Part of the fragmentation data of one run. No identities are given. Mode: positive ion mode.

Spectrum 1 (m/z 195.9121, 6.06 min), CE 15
vs [>50%]: [72.937 113.964 114.948]
s [15-50%]: [96.962 115.963 138.962 143.081 150.061 156.094 170.104]

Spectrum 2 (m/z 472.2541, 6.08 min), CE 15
vs [>50%]: [227.993 230.120 266.121 324.247]
s [15-50%]: [84.081 185.004 329.980 414.319 427.295 442.368]

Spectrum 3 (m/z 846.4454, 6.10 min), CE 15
vs [>50%]: [136.076 781.329 841.120 841.440]
s [15-50%]: [324.116 787.082 804.410 840.439 841.108 841.459]

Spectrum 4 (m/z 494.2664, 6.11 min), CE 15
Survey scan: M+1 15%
vs [>50%]: [494.268]
w [<4%]: [186.100 194.198 304.177 334.766 364.917 365.240 371.202 423.021 468.457]

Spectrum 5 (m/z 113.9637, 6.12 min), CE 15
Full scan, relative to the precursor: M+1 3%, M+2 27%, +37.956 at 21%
vs [>50%]: [89.002 97.767]

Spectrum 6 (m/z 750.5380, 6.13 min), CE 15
vs [>50%]: [224.139 388.766 514.203 608.326 657.063 677.665 686.521 694.891 729.114 741.335]

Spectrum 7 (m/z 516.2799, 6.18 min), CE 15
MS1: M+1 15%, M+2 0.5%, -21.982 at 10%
vs [>50%]: [516.280]
w [<4%]: [106.078 132.079 136.072 148.835 154.092 228.214 241.114 387.073 411.664]

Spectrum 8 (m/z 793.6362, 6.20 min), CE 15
vs [>50%]: [129.103 184.072 226.115 694.050 753.410 767.230]
s [15-50%]: [84.077 558.325 652.543 665.331]

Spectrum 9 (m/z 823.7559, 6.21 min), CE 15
vs [>50%]: [184.071 419.723 634.827]
s [15-50%]: [86.097 495.252 582.800 709.018 790.372 799.552 803.072]

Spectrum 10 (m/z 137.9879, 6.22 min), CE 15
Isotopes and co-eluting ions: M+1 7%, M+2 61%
vs [>50%]: [96.959 98.961]
s [15-50%]: [85.746 93.317 118.486 120.086]

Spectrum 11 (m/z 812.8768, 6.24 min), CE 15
vs [>50%]: [110.073 120.080 184.074 733.373 756.117 759.886 777.800 791.894]
s [15-50%]: [735.546 761.218]

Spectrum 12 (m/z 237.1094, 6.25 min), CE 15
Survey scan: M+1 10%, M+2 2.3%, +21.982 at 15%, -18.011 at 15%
vs [>50%]: [132.904 133.912 149.904]
s [15-50%]: [150.915 156.888 195.921 237.111]
m [4-15%]: [133.898 135.909 191.146]

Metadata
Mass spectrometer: Waters SYNAPT G2-S
